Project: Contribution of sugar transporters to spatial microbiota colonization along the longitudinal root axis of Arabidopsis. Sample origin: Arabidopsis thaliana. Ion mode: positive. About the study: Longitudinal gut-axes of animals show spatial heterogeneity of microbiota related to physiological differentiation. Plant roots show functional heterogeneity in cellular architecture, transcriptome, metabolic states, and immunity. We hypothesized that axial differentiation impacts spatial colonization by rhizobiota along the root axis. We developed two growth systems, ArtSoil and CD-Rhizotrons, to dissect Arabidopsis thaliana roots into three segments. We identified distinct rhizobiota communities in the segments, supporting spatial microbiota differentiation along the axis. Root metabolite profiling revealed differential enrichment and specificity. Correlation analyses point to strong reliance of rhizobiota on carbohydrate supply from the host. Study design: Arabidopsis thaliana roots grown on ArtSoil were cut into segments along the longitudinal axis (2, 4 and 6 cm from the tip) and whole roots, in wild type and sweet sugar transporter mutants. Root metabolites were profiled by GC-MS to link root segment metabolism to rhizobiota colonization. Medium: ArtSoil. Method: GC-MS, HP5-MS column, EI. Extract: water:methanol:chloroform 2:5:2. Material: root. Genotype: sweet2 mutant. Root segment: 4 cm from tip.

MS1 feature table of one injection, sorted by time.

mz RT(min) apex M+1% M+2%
245.0 14.51 3.5e3 - -
288.1 14.51 1.8e3 - -
244.0 14.53 2.1e3 - -
214.0 14.53 1.4e3 - -
318.0 14.53 1.3e3 - -
117.0 14.53 1.0e4 - -
364.2 14.53 1.0e4 31 17
129.0 14.53 7.9e3 - -
204.1 14.53 7.5e3 - -
172.0 14.53 6.7e3 - -
89.0 14.53 6.7e3 - -
206.0 14.53 3.6e3 - -
291.1 14.53 3.3e3 - -
114.0 14.53 2.7e3 - -
163.0 14.53 2.6e3 - -
256.0 14.53 2.4e3 - -
177.0 14.53 1.9e3 - -
334.1 14.53 1.9e3 - -
332.1 14.53 1.4e3 - -
90.0 14.53 1.2e3 - -
191.0 14.53 7.8e3 22 -
201.1 14.53 4.8e3 - -
263.1 14.53 4.3e3 29 20
231.1 14.53 4.0e3 - -
202.1 14.53 3.1e3 - -
175.0 14.53 2.6e3 - -
203.0 14.53 2.4e3 - -
262.1 14.53 2.1e3 - -
145.0 14.53 1.7e3 - -
330.1 14.53 1.4e3 - -
260.0 14.53 1.4e3 - -
232.0 14.53 1.3e3 - -
198.1 14.53 1.3e3 - -
350.1 14.53 1.2e3 34 -
335.1 14.54 5.2e3 35 19
190.0 14.54 3.7e3 - -
230.0 14.54 1.6e3 - -
294.1 14.58 2.4e3 28 -
293.1 14.58 4.2e3 - -
406.1 14.58 1.3e3 - -
247.1 14.58 1.0e4 27 12
305.1 14.58 8.4e3 - -
306.1 14.58 3.8e3 - -
435.2 14.58 2.7e3 43 23
163.0 14.58 2.4e3 - -
345.1 14.58 2.2e3 - -
301.0 14.58 2.1e3 - -
233.0 14.58 1.4e3 - -
220.1 14.59 4.9e3 - -
365.2 14.59 4.7e3 36 20
221.0 14.59 3.8e3 - -
361.1 14.59 1.7e3 - -
185.0 14.59 1.7e3 - -
177.0 14.59 1.4e3 - -
321.1 14.59 1.2e3 30 30
81.0 14.59 1.2e3 - -
157.0 14.59 1.0e4 - -
129.0 14.59 8.6e3 - -
229.1 14.59 3.7e3 - -
315.1 14.59 3.0e3 - -
113.0 14.59 2.2e3 - -
336.1 14.59 2.0e3 - -
304.0 14.59 1.8e3 - -
197.0 14.59 1.7e3 - -
271.1 14.59 1.6e3 - -
466.2 14.59 1.3e3 - -
72.1 14.59 9.9e3 - -
174.0 14.59 9.5e3 - -
191.1 14.59 9.3e3 20 -
101.0 14.59 7.8e3 - -
143.0 14.59 6.0e3 - -
159.0 14.59 6.0e3 - -
115.0 14.59 5.7e3 - -
102.0 14.59 5.4e3 - -
303.1 14.59 4.9e3 - -
203.0 14.59 4.8e3 - -
276.1 14.59 4.6e3 - -
86.0 14.59 4.2e3 - -
215.0 14.59 3.8e3 - -
318.1 14.59 3.4e3 - -
230.1 14.59 2.9e3 - -
135.0 14.59 2.7e3 17 14
155.0 14.59 2.2e3 - -
144.0 14.59 2.1e3 - -
375.1 14.59 2.0e3 - -
228.0 14.59 1.6e3 - -
169.0 14.59 1.6e3 - -
241.0 14.59 1.4e3 - -
176.0 14.59 1.2e3 - -
227.0 14.59 1.2e3 - -
330.1 14.60 1.1e4 - -
262.1 14.60 1.0e4 - -
204.1 14.60 1.0e4 - -
258.1 14.60 9.9e3 - -
202.1 14.60 8.5e3 - -
317.1 14.60 8.5e3 - -
99.0 14.60 8.4e3 - -
116.0 14.60 8.1e3 - -
132.0 14.60 6.7e3 - -
259.1 14.60 5.9e3 - -
